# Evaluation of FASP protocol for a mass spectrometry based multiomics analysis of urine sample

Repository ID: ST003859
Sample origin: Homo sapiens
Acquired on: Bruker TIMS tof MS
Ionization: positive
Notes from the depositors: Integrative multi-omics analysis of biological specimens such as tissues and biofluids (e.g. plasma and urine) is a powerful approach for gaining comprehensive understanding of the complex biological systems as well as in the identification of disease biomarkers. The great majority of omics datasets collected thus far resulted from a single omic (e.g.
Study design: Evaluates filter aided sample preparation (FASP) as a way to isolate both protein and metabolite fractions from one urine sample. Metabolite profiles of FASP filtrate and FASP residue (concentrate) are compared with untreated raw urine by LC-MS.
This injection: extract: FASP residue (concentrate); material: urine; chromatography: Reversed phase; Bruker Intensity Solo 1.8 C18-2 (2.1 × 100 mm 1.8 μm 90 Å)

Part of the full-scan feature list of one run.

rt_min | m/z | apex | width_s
8.93 | 257.173 | 3.1e3 | 7
8.93 | 433.203 | 2.4e3 | 10
8.95 | 507.254 | 7.7e3 | 8
8.95 | 61.039 | 6.1e3 | 42
8.95 | 414.333 | 6.0e3 | 5
8.95 | 345.186 | 5.7e3 | 13
8.95 | 415.192 | 3.4e3 | 10
8.95 | 431.225 | 2.4e3 | 8
8.95 | 574.263 | 2.3e3 | 8
8.95 | 335.218 | 2.2e3 | 13
8.95 | 434.177 | 2.2e3 | 9
8.95 | 281.100 | 2.1e3 | 6
8.96 | 525.265 | 1.1e4 | 9
8.96 | 320.147 | 8.7e3 | 7
8.96 | 489.244 | 4.8e3 | 8
8.96 | 204.085 | 2.2e3 | 9
8.97 | 565.257 | 7.8e3 | 8
8.97 | 505.203 | 6.2e3 | 7
8.97 | 367.243 | 4.3e3 | 4
8.97 | 492.128 | 4.1e3 | 6
8.97 | 336.214 | 3.6e3 | 10
8.97 | 203.068 | 3.3e3 | 8
8.97 | 289.213 | 3.2e3 | 9
8.97 | 237.183 | 2.8e3 | 7
8.98 | 397.182 | 3.0e3 | 8
8.98 | 255.193 | 2.8e3 | 6
8.99 | 239.162 | 5.5e3 | 13
8.99 | 455.185 | 5.4e3 | 8
8.99 | 450.230 | 2.6e3 | 8
9.00 | 307.199 | 1.1e4 | 7
9.00 | 483.229 | 1.0e4 | 8
9.00 | 420.183 | 5.8e3 | 8
9.00 | 253.142 | 3.4e3 | 11
9.00 | 94.031 | 2.4e3 | 5
9.00 | 449.249 | 2.1e3 | 8
9.01 | 292.190 | 6.5e3 | 7
9.01 | 343.135 | 6.3e3 | 8
9.01 | 249.110 | 5.5e3 | 11
9.01 | 326.193 | 5.1e3 | 5
9.01 | 167.105 | 3.9e3 | 8
9.01 | 325.125 | 2.1e3 | 8
9.02 | 271.163 | 9.3e3 | 7
9.02 | 511.249 | 6.4e3 | 8
9.02 | 259.094 | 4.5e3 | 8
9.02 | 411.160 | 3.4e3 | 9
9.02 | 435.125 | 3.1e3 | 8
9.02 | 307.113 | 2.8e3 | 8
9.02 | 207.100 | 2.7e3 | 9
9.03 | 468.219 | 5.8e3 | 8
9.03 | 130.049 | 3.7e3 | 8
9.04 | 486.169 | 5.0e3 | 8
9.04 | 927.366 | 4.1e3 | 4
9.04 | 287.198 | 2.9e3 | 19
9.04 | 360.271 | 2.5e3 | 5
9.05 | 404.297 | 2.6e3 | 5
9.06 | 321.177 | 2.7e3 | 8
9.07 | 644.275 | 6.6e3 | 8
9.07 | 524.244 | 5.7e3 | 8
9.07 | 226.142 | 2.6e3 | 8
9.07 | 201.126 | 2.1e3 | 10
9.09 | 233.152 | 3.0e3 | 9
9.09 | 288.251 | 2.9e3 | 5
9.10 | 288.157 | 8.6e3 | 9
9.10 | 281.224 | 4.1e3 | 8
9.10 | 533.267 | 3.4e3 | 8
9.11 | 317.242 | 2.5e3 | 8
9.12 | 187.147 | 2.7e3 | 9
9.12 | 88.039 | 2.3e3 | 4
9.13 | 205.157 | 6.1e3 | 9
9.13 | 452.245 | 4.8e3 | 8
9.13 | 473.249 | 4.3e3 | 8
9.13 | 219.100 | 2.4e3 | 8
9.14 | 381.187 | 9.1e3 | 9
9.14 | 257.151 | 4.5e3 | 5
9.14 | 81.069 | 3.9e3 | 6
9.14 | 69.069 | 3.2e3 | 6
9.14 | 363.177 | 2.4e3 | 5
9.15 | 292.155 | 6.0e3 | 7
9.15 | 333.239 | 4.7e3 | 9
9.15 | 202.215 | 3.9e3 | 5
9.15 | 314.730 | 2.9e3 | 7
9.15 | 751.406 | 2.6e3 | 11
9.15 | 265.141 | 2.6e3 | 10
9.15 | 247.131 | 2.3e3 | 11
9.16 | 299.234 | 5.4e3 | 7
9.16 | 275.128 | 2.7e3 | 9
9.16 | 475.263 | 2.2e3 | 9
9.16 | 85.028 | 2.2e3 | 8
9.17 | 255.157 | 9.9e3 | 9
9.17 | 316.191 | 6.5e3 | 6
9.18 | 297.218 | 8.0e3 | 7
9.18 | 326.230 | 6.2e3 | 15
9.18 | 491.259 | 4.5e3 | 8
9.18 | 319.224 | 4.2e3 | 12
9.18 | 290.139 | 2.3e3 | 8
9.18 | 337.234 | 2.2e3 | 8
9.19 | 489.243 | 7.4e3 | 9
9.19 | 295.203 | 7.0e3 | 6
9.19 | 603.307 | 5.7e3 | 5
9.19 | 290.266 | 5.4e3 | 5
9.19 | 527.273 | 5.1e3 | 11
9.19 | 1049.521 | 3.3e3 | 4
9.19 | 549.262 | 3.0e3 | 8
9.19 | 623.319 | 2.4e3 | 11
9.19 | 474.253 | 2.1e3 | 9
9.20 | 478.166 | 9.9e3 | 16
9.20 | 508.258 | 5.4e3 | 5
9.20 | 94.031 | 4.0e3 | 5
9.20 | 585.297 | 2.8e3 | 10
9.20 | 959.476 | 2.6e3 | 4
9.20 | 197.152 | 2.2e3 | 13
9.21 | 272.147 | 5.1e3 | 8
9.21 | 219.172 | 4.0e3 | 6
9.21 | 521.233 | 4.0e3 | 8
9.24 | 251.177 | 3.0e3 | 9
9.24 | 1081.512 | 2.3e3 | 3
9.24 | 223.095 | 2.2e3 | 9
9.25 | 700.383 | 1.0e4 | 6
9.25 | 287.198 | 7.5e3 | 9
9.25 | 412.162 | 2.7e3 | 8
9.26 | 330.211 | 6.3e3 | 10
9.26 | 170.059 | 3.4e3 | 9
9.26 | 299.198 | 3.2e3 | 9
9.27 | 450.172 | 4.1e3 | 9
9.27 | 262.235 | 3.2e3 | 6
9.27 | 1065.517 | 3.1e3 | 6
9.27 | 283.203 | 2.5e3 | 11
9.27 | 1049.523 | 2.3e3 | 3
9.27 | 379.208 | 2.1e3 | 7
9.28 | 200.126 | 4.6e3 | 8
9.29 | 389.177 | 4.6e3 | 8
9.29 | 440.243 | 4.0e3 | 6
9.29 | 653.395 | 2.3e3 | 6
9.30 | 195.136 | 9.9e3 | 8
9.30 | 213.147 | 9.2e3 | 9
9.30 | 269.187 | 6.8e3 | 9
9.30 | 429.169 | 2.9e3 | 10
9.30 | 503.221 | 2.7e3 | 8
9.30 | 265.105 | 2.5e3 | 7
9.30 | 513.295 | 2.2e3 | 5
9.31 | 503.274 | 2.7e3 | 6
9.31 | 406.203 | 2.1e3 | 8
9.32 | 233.078 | 3.0e3 | 9
9.32 | 317.208 | 2.8e3 | 11
9.32 | 382.255 | 2.2e3 | 9
9.33 | 221.079 | 5.6e3 | 9
9.33 | 311.197 | 5.5e3 | 9
9.33 | 541.127 | 4.8e3 | 9
9.33 | 543.266 | 3.8e3 | 9
9.33 | 536.171 | 2.4e3 | 10
9.34 | 307.094 | 4.0e3 | 9
9.34 | 519.145 | 3.5e3 | 9
9.34 | 343.114 | 3.4e3 | 5
9.34 | 76.039 | 2.6e3 | 8
9.36 | 315.131 | 4.0e3 | 7
9.36 | 397.229 | 3.3e3 | 6
9.36 | 235.131 | 2.8e3 | 18
9.37 | 500.281 | 5.5e3 | 8
9.37 | 506.291 | 4.8e3 | 6
9.37 | 384.271 | 2.6e3 | 6
9.38 | 289.214 | 8.1e3 | 8
9.38 | 543.286 | 5.7e3 | 7
9.38 | 229.123 | 4.9e3 | 5
9.38 | 272.206 | 4.8e3 | 9
9.38 | 450.211 | 4.4e3 | 6
9.39 | 204.085 | 1.1e4 | 10
9.39 | 466.312 | 4.4e3 | 8
9.39 | 297.165 | 3.0e3 | 9
9.39 | 351.250 | 2.7e3 | 6
9.40 | 307.224 | 2.3e3 | 10
9.41 | 494.288 | 4.0e3 | 7
9.41 | 489.227 | 3.7e3 | 9
9.41 | 222.095 | 2.8e3 | 12
9.41 | 253.178 | 2.6e3 | 9
9.41 | 412.281 | 2.4e3 | 12
9.42 | 430.291 | 5.0e3 | 12
9.42 | 305.208 | 3.8e3 | 7
9.42 | 297.178 | 3.6e3 | 9
9.42 | 251.125 | 2.7e3 | 15
9.42 | 415.191 | 2.3e3 | 10
9.43 | 239.162 | 4.2e3 | 12
9.43 | 263.162 | 2.6e3 | 29
9.43 | 336.215 | 2.6e3 | 4
9.44 | 505.236 | 9.7e3 | 9
9.44 | 571.300 | 5.7e3 | 6
9.44 | 449.248 | 2.7e3 | 9
9.44 | 735.440 | 2.7e3 | 7
9.45 | 483.254 | 3.7e3 | 8
9.46 | 462.172 | 1.0e4 | 9
9.46 | 257.172 | 2.4e3 | 8
9.46 | 343.133 | 2.3e3 | 10
9.47 | 421.107 | 4.2e3 | 9
9.48 | 518.292 | 5.6e3 | 5
9.49 | 235.167 | 2.6e3 | 20
9.49 | 468.219 | 2.3e3 | 8
9.50 | 345.167 | 3.4e3 | 8
9.51 | 181.084 | 4.8e3 | 8
9.51 | 223.095 | 3.4e3 | 10
9.51 | 325.162 | 2.3e3 | 8
9.51 | 339.120 | 2.2e3 | 10
9.52 | 450.212 | 3.9e3 | 6
9.52 | 453.170 | 3.4e3 | 8
9.52 | 381.187 | 2.2e3 | 9
9.53 | 501.258 | 2.6e3 | 7
9.53 | 399.198 | 4.0e3 | 19
9.53 | 457.200 | 3.5e3 | 6
9.53 | 241.178 | 3.0e3 | 17
9.53 | 477.170 | 2.5e3 | 9
9.54 | 277.141 | 8.1e3 | 9
9.54 | 165.090 | 5.0e3 | 9
9.54 | 201.053 | 3.7e3 | 6
9.54 | 454.178 | 3.5e3 | 9
9.54 | 130.049 | 2.8e3 | 8
9.54 | 259.131 | 2.5e3 | 9
9.55 | 237.146 | 7.1e3 | 10
9.55 | 334.126 | 4.7e3 | 8
9.55 | 307.160 | 4.0e3 | 8
9.55 | 268.152 | 2.4e3 | 8
9.55 | 356.240 | 2.4e3 | 8
9.55 | 295.151 | 2.3e3 | 10
9.56 | 311.158 | 7.1e3 | 4
9.56 | 302.172 | 6.2e3 | 9
9.56 | 363.213 | 5.1e3 | 8
9.56 | 237.109 | 2.3e3 | 8
9.56 | 551.205 | 2.2e3 | 8
9.57 | 318.207 | 8.1e3 | 6
9.57 | 529.258 | 2.3e3 | 16
9.59 | 305.208 | 5.1e3 | 8
9.59 | 541.271 | 2.7e3 | 9
9.59 | 284.126 | 2.6e3 | 8
9.59 | 215.163 | 2.5e3 | 8
9.59 | 295.224 | 2.2e3 | 10
9.60 | 260.257 | 2.6e3 | 5
9.60 | 251.177 | 2.3e3 | 9
9.61 | 279.157 | 3.7e3 | 9
9.61 | 255.209 | 3.2e3 | 14
9.62 | 333.239 | 5.2e3 | 10
9.62 | 549.262 | 4.3e3 | 10
9.62 | 269.173 | 2.5e3 | 6
9.62 | 353.193 | 2.4e3 | 8
9.63 | 197.079 | 4.4e3 | 8
9.63 | 335.183 | 3.4e3 | 8
9.65 | 553.289 | 4.5e3 | 5
9.65 | 464.232 | 3.6e3 | 8
9.66 | 331.224 | 7.3e3 | 10
9.66 | 503.221 | 7.1e3 | 8
9.66 | 498.265 | 4.5e3 | 9
9.67 | 349.234 | 1.0e4 | 9
9.67 | 525.265 | 6.0e3 | 5
9.67 | 269.188 | 4.9e3 | 9
9.67 | 268.098 | 3.5e3 | 9
9.67 | 547.246 | 2.9e3 | 9
9.68 | 555.305 | 3.2e3 | 5
9.68 | 413.213 | 3.0e3 | 13
9.69 | 466.312 | 4.1e3 | 8
9.69 | 466.248 | 2.5e3 | 9
9.69 | 378.224 | 2.5e3 | 7
9.69 | 412.281 | 2.3e3 | 9
9.70 | 223.167 | 7.9e3 | 14
9.70 | 253.141 | 4.1e3 | 15
9.70 | 478.167 | 4.0e3 | 9
9.70 | 401.213 | 2.9e3 | 9
9.70 | 327.120 | 2.5e3 | 8
9.70 | 505.290 | 2.4e3 | 9
9.70 | 236.126 | 2.2e3 | 8
9.70 | 273.219 | 2.1e3 | 11
9.70 | 238.186 | 2.1e3 | 9
9.72 | 237.146 | 5.3e3 | 10
9.72 | 219.173 | 4.3e3 | 10
9.72 | 315.229 | 3.9e3 | 10
9.72 | 201.162 | 3.7e3 | 9
9.72 | 439.190 | 3.6e3 | 14
9.72 | 395.203 | 3.6e3 | 9
9.72 | 435.196 | 2.7e3 | 9
9.72 | 544.306 | 2.3e3 | 10
9.72 | 261.110 | 2.1e3 | 8
9.73 | 403.227 | 4.7e3 | 13
9.73 | 413.176 | 4.1e3 | 6
9.73 | 297.219 | 2.6e3 | 10
9.74 | 340.245 | 1.1e4 | 10
9.74 | 547.140 | 7.7e3 | 9
9.74 | 492.218 | 5.7e3 | 9
9.74 | 288.124 | 3.8e3 | 10
9.74 | 371.109 | 2.1e3 | 10
9.75 | 306.134 | 6.1e3 | 5
9.75 | 180.101 | 4.2e3 | 7
9.75 | 260.129 | 3.4e3 | 7
9.75 | 397.110 | 2.9e3 | 5
9.76 | 557.121 | 3.8e3 | 3
9.76 | 428.312 | 2.2e3 | 5
9.77 | 237.183 | 9.8e3 | 10
9.77 | 328.117 | 2.8e3 | 6
9.77 | 146.026 | 2.4e3 | 5
9.78 | 204.085 | 1.0e4 | 8
9.78 | 453.205 | 3.5e3 | 9
9.78 | 481.221 | 3.0e3 | 5
9.78 | 318.170 | 5.3e3 | 7
9.78 | 529.289 | 4.8e3 | 5
9.78 | 646.314 | 2.4e3 | 8
9.83 | 160.132 | 4.4e3 | 8
9.83 | 346.303 | 2.1e3 | 4
9.84 | 202.142 | 6.8e3 | 7
9.84 | 114.127 | 6.7e3 | 9
9.84 | 156.137 | 5.4e3 | 7
9.84 | 55.054 | 3.2e3 | 8
9.85 | 224.124 | 5.3e3 | 7
9.85 | 535.325 | 2.6e3 | 9
9.86 | 312.081 | 7.4e3 | 7
9.86 | 259.170 | 6.1e3 | 5
9.86 | 276.197 | 4.4e3 | 4
9.87 | 255.209 | 5.8e3 | 10
9.87 | 448.302 | 4.0e3 | 9
9.87 | 115.053 | 4.0e3 | 17
9.87 | 272.089 | 2.7e3 | 9
9.88 | 480.217 | 9.8e3 | 13
9.88 | 304.189 | 4.3e3 | 11
9.88 | 285.182 | 3.7e3 | 9
9.88 | 353.154 | 2.2e3 | 3
9.89 | 303.193 | 7.7e3 | 9
9.90 | 534.323 | 7.0e3 | 9
9.91 | 276.157 | 5.7e3 | 9
9.91 | 295.224 | 3.0e3 | 9
9.92 | 384.271 | 4.8e3 | 6
9.93 | 219.172 | 3.1e3 | 6
9.94 | 371.109 | 4.2e3 | 9
9.94 | 355.114 | 3.8e3 | 5
9.94 | 393.187 | 3.5e3 | 9
9.94 | 217.157 | 3.3e3 | 9
9.95 | 233.079 | 9.3e3 | 9
9.95 | 257.188 | 3.7e3 | 8
9.95 | 566.182 | 3.0e3 | 10
9.95 | 283.170 | 2.2e3 | 6
9.95 | 569.121 | 5.0e3 | 9
9.95 | 173.058 | 4.2e3 | 9
9.95 | 300.197 | 3.0e3 | 5
9.95 | 531.305 | 2.2e3 | 5
9.95 | 323.088 | 2.1e3 | 9
9.96 | 342.261 | 7.8e3 | 6
9.96 | 233.115 | 3.3e3 | 8
9.96 | 529.257 | 2.8e3 | 9
9.96 | 277.214 | 2.3e3 | 10
9.96 | 215.068 | 2.2e3 | 9
9.97 | 596.374 | 2.5e3 | 8
9.97 | 384.180 | 2.2e3 | 11
9.97 | 504.182 | 2.1e3 | 17
9.98 | 310.162 | 2.6e3 | 8
9.99 | 247.178 | 6.5e3 | 7
9.99 | 180.100 | 2.8e3 | 9
10.00 | 571.137 | 9.0e3 | 10
10.00 | 613.390 | 4.6e3 | 6
10.00 | 289.188 | 4.0e3 | 6
10.00 | 293.170 | 2.5e3 | 7
10.00 | 301.213 | 2.1e3 | 15
10.01 | 185.058 | 5.1e3 | 9
10.01 | 271.203 | 4.4e3 | 13
10.01 | 251.126 | 3.7e3 | 8
10.01 | 203.178 | 3.6e3 | 10
10.01 | 335.088 | 2.8e3 | 9
10.01 | 547.139 | 2.5e3 | 9
10.02 | 225.183 | 7.5e3 | 6
10.02 | 411.197 | 7.0e3 | 9
10.02 | 261.204 | 4.7e3 | 5
10.02 | 437.211 | 4.3e3 | 9
10.02 | 287.198 | 3.4e3 | 9
10.02 | 207.173 | 3.2e3 | 10
10.02 | 379.208 | 2.2e3 | 10
10.02 | 236.171 | 2.2e3 | 4
10.03 | 291.117 | 1.1e4 | 8
10.03 | 205.178 | 5.8e3 | 11
10.03 | 243.193 | 5.6e3 | 5
10.03 | 189.162 | 4.4e3 | 10
10.03 | 419.224 | 3.2e3 | 10
10.03 | 305.183 | 2.7e3 | 12
10.03 | 197.188 | 2.4e3 | 9
10.03 | 253.193 | 2.3e3 | 13
10.03 | 382.255 | 2.2e3 | 6
10.04 | 403.190 | 1.1e4 | 11
10.04 | 557.320 | 9.6e3 | 5
10.04 | 355.260 | 4.0e3 | 7
10.04 | 363.198 | 2.5e3 | 10
10.04 | 251.074 | 2.2e3 | 9
10.05 | 476.188 | 4.3e3 | 11
10.05 | 381.209 | 2.3e3 | 11
10.07 | 476.227 | 6.7e3 | 6
10.07 | 277.281 | 2.5e3 | 6
10.10 | 735.548 | 1.1e4 | 4
10.10 | 256.261 | 4.8e3 | 5
10.10 | 477.231 | 2.7e3 | 7
10.11 | 197.079 | 2.5e3 | 7
10.11 | 91.053 | 2.5e3 | 4
10.12 | 93.054 | 7.5e3 | 5
10.12 | 289.178 | 4.9e3 | 9
10.12 | 437.234 | 2.6e3 | 4
10.12 | 404.194 | 2.5e3 | 11
10.13 | 505.200 | 5.7e3 | 11
10.13 | 500.244 | 3.4e3 | 11
10.13 | 71.085 | 2.7e3 | 11
10.14 | 306.204 | 7.0e3 | 10
10.15 | 483.238 | 6.1e3 | 12
10.16 | 230.674 | 8.5e3 | 3
